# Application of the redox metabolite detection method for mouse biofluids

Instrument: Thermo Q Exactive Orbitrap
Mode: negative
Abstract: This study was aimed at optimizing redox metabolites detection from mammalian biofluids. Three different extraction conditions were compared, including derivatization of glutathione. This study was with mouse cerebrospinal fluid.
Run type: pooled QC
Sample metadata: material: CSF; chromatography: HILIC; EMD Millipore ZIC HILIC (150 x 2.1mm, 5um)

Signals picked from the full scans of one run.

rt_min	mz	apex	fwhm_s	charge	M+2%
7.16	111.045	3.1e4	24	-	-
7.16	123.902	3.0e4	21	-	-
7.16	124.040	2.7e4	26	-	-
7.19	179.056	4.2e4	53	-	-
7.19	93.018	3.9e4	6	-	-
7.19	241.145	3.8e4	11	-	-
7.19	275.041	3.1e4	21	-	-
7.19	74.994	2.7e4	33	-	-
7.22	391.033	1.4e5	4	-	-
7.22	159.030	6.3e4	17	-	-
7.22	332.063	6.2e4	3	-	-
7.22	335.017	5.8e4	3	-	-
7.22	217.035	4.9e4	18	-	-
7.22	302.052	3.3e4	5	-	-
7.22	314.052	3.1e4	3	-	-
7.22	215.020	2.8e4	15	-	-
7.23	364.991	2.2e5	4	-	-
7.23	260.993	2.0e5	3	-	-
7.23	416.947	1.2e5	3	-	-
7.23	276.987	1.2e5	3	-	-
7.23	586.993	9.3e4	3	1	-
7.23	362.994	8.9e4	3	-	-
7.23	531.944	7.1e4	3	-	-
7.23	298.944	5.9e4	3	-	-
7.23	398.957	3.5e4	5	-	-
7.23	390.037	2.9e4	3	-	-
7.24	350.976	2.8e5	3	-	-
7.24	110.991	2.1e5	6	-	-
7.24	178.992	1.7e5	6	-	-
7.24	155.000	1.5e5	6	-	-
7.24	321.985	1.5e5	3	-	-
7.24	155.993	1.4e5	6	-	-
7.24	275.980	1.2e5	3	-	-
7.24	275.013	1.1e5	3	-	-
7.24	303.975	9.7e4	3	-	-
7.24	193.008	5.2e4	6	-	-
7.24	220.147	4.0e4	8	-	-
7.24	105.936	3.0e4	20	-	-
7.24	255.063	2.7e4	3	-	-
7.27	177.092	2.4e5	170	-	-
